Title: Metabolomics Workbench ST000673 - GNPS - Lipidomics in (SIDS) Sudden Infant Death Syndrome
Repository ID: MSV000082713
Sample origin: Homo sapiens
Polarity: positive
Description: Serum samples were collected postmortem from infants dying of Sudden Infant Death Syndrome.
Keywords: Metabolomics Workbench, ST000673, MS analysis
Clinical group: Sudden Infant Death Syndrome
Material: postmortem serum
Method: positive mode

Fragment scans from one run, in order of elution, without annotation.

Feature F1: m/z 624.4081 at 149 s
59.0637:12,104.1075:5
105.1137:2,184.0735:10
185.0727:3,447.2323:2
461.2407:6,503.2393:3
504.3061:10,506.2853:22
506.3374:3,508.2750:4
510.7696:2,520.2622:4
524.3653:45,525.3744:76
562.2720:4,562.3175:78
564.3164:8,564.3484:2
571.4673:3,589.4703:5
624.4111:100

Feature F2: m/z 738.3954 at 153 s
100.1137:11,101.1101:15
102.0935:12,102.1288:79
525.1792:7,581.2411:39
637.3021:100,659.2777:5

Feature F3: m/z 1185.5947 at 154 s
119.0861:4,263.1278:2
307.1167:3,397.2010:7
398.2018:3,411.1784:3
412.1852:2,531.2714:100
532.2750:97,548.2980:12
549.3025:13,637.3099:3
638.3050:4,1185.5951:82

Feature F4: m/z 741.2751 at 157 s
104.0720:3,600.3091:2
659.2831:100

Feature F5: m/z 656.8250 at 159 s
337.0232:3,393.0876:2
525.1783:7,526.1836:4
527.1856:8,581.2407:32
582.2440:10,583.2477:37
584.2494:11,616.1760:3
637.3028:90,638.3087:10
639.3101:100,640.3124:42
648.2967:3,654.3315:12

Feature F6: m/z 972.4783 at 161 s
133.0797:4,247.1408:3
335.1310:19,335.2207:4
336.1290:5,336.2215:3
336.2881:3,442.3718:5
553.2520:5,554.2534:10
581.2264:3,581.2444:16
637.3004:100,638.3012:9
642.3187:8,654.3218:16
654.3398:17,659.2928:16
660.2939:5,852.2787:4
912.2622:4,972.4780:21

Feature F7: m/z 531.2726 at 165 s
119.0857:46,133.0651:9
135.0800:1,235.1476:3
237.1637:1,243.1032:2
263.1268:10,307.1170:5
397.2010:11,411.1797:8
531.2736:100

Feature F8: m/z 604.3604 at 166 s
74.0984:27,119.0855:4
133.0654:1,235.1423:1
261.1447:1,263.1328:1
323.2720:1,324.2839:2
397.1956:2,411.1707:1
487.2723:1,531.2704:15
544.3413:2,546.3401:3
546.3598:3,563.3987:1
568.3696:1,569.4468:1
604.3593:100

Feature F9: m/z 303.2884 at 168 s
81.0760:51,88.0746:31
88.1135:98,89.0622:36
98.9743:34,107.0714:84
165.0943:24,174.1373:25
179.0390:51,191.0848:26
197.0818:27,198.8990:33
219.1226:32,220.1057:100
220.9734:81,222.1906:28
223.1936:21,242.9494:37
243.0594:29,244.1477:30
244.1648:22,261.1684:38
268.1488:31,285.1741:56
285.3029:32,286.2059:24
286.2422:32,303.2923:86

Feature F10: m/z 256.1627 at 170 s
59.0527:8,70.0707:4
77.0425:4,84.0833:11
85.0419:5,89.0606:5
95.0819:6,101.1095:5
102.0909:4,105.0356:19
113.9517:10,127.0563:3
127.0861:27,131.9624:3
133.0858:13,154.0857:5
154.9771:14,155.0470:3
155.1070:4,163.0743:84
169.0976:3,197.0883:17
198.1233:3,214.1503:19
221.1521:7,238.1367:6
239.1402:100,256.1613:47

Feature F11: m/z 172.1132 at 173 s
59.0657:67,59.9951:90
85.0380:27,85.0458:27
109.1006:61,113.0341:93
115.0432:31,116.0537:31
127.0907:33,130.9317:100
155.0817:73

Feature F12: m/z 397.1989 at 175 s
88.1164:9,107.0842:4
109.1041:6,119.0863:48
133.0649:16,263.1220:10
276.9363:24,296.1899:6
336.9165:10,347.2932:10
397.1943:100

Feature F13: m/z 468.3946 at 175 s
57.0769:1,88.1112:1
89.0617:4,133.0858:5
173.1254:1,177.1093:3
195.1229:2,239.1399:1
251.1863:1,283.1338:1
283.1747:24,294.3130:3
295.3145:4,296.3233:13
312.3199:3,313.2532:1
313.3275:2,314.3296:4
391.3784:1,405.3755:8
415.3498:7,425.3009:3
425.3173:1,433.3687:16
450.3278:3,450.3441:2
451.3564:13,468.3947:100

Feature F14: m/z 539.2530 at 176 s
104.1075:4,105.1112:6
107.0491:6,124.9957:7
131.0905:3,159.0775:36
175.0101:16,184.0732:48
185.0766:10,231.0807:9
253.1205:5,373.0997:6
392.3716:6,483.2004:13
503.4345:3,504.3988:6
504.4208:13,521.3658:20
521.3864:16,521.4184:3
522.4202:81,539.2533:100

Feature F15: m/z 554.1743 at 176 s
207.0336:8,223.0627:21
266.9980:16,281.0511:18
297.0842:4,355.0696:58
371.1000:100,419.1776:5
420.1833:13,519.1351:5
537.1501:8,537.4394:4
554.1749:24

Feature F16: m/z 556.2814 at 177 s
133.0852:3,159.0801:19
175.0143:5,207.0322:4
223.0627:10,224.0641:3
225.0573:6,231.0789:3
253.1205:3,266.9990:6
268.0008:4,268.9992:7
281.0533:7,283.0443:5
355.0694:11,356.0702:8
357.0658:33,371.0990:17
371.2270:22,372.0952:7
372.1097:4,373.0988:43
447.1162:4,483.1939:8
521.1421:4,539.1434:8
539.2536:100,539.4181:4

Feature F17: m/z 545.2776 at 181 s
165.0303:4,183.0418:13
229.0020:32,379.1048:12
435.1677:100,545.2759:42

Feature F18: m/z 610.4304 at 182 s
59.0649:2,88.1130:9
151.0739:28,175.0739:2
221.0804:4,279.2408:5
281.0527:3,283.2407:2
354.2173:4,355.0679:15
415.3326:4,417.3707:54
434.3604:4,482.3637:7
482.3804:4,547.3584:4
547.4730:16,557.3868:27
557.4575:14,575.4578:9
575.4697:4,575.4824:2
593.1881:5,593.3085:2
593.3590:21,593.4219:14
593.4804:26,610.4257:100

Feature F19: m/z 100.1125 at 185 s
53.0410:2,55.0578:83
58.0327:2,58.0685:5
59.0639:4,59.0704:2
83.0883:75,100.1144:100

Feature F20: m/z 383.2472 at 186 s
323.2250:100,341.2390:3
383.2504:47

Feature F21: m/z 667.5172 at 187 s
309.2087:19,323.2237:50
341.2337:2,382.2639:1
383.2471:7,415.2736:1
607.4937:46,667.5135:100

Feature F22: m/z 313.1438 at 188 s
65.0409:5,91.0545:66
91.0836:3,121.0249:3
149.0235:100,184.1049:2
195.0693:3,205.0874:40
259.9321:3,296.2220:3
313.1428:73

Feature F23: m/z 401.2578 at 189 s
272.1416:8,312.2933:53
323.2260:100,341.0896:20
341.2281:9,343.1891:13
365.3142:9,383.2100:6
383.2445:35,383.2818:12
383.3357:18,401.2633:65

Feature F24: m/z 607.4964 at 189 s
323.2242:100,341.2318:4
367.2809:2,607.4927:76

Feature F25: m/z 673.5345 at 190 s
329.2409:100,367.2794:16
389.2631:6,613.5024:4
673.5341:57

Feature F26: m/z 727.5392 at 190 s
309.2084:15,323.2221:8
383.2473:8,443.2661:22
607.4934:9,667.5139:100
727.5349:11

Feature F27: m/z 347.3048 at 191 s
57.0743:3,79.0519:5
81.0744:3,86.1065:8
96.0887:5,98.9899:15
252.0047:3,253.2486:6
253.9881:14,254.2469:11
255.2505:9,263.1294:12
264.0896:6,265.1503:6
269.9638:6,270.1366:3
273.2681:9,312.2955:9
329.2949:100,330.0031:52
330.1465:6,330.2683:3

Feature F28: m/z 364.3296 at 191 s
57.0728:3,71.0866:2
95.0866:2,97.1007:3
124.1209:2,149.0257:2
253.2509:6,254.2585:6
255.2571:16,273.2669:6
323.2248:50,327.2892:6
328.2896:4,329.2528:3
329.2941:100,347.3053:70
364.3275:21

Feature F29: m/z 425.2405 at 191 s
80.9502:8,133.0940:6
158.9769:3,239.1562:10
240.1492:2,323.1989:3
323.2119:3,323.2267:13
324.2268:100,343.1954:14
367.2820:15,383.2447:8
384.2405:13,384.2637:6
408.3428:13,408.4196:3

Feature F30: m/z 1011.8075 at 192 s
309.2103:5,401.2595:2
635.4908:3,653.4981:3
667.5148:96,727.5372:11
1011.8076:100
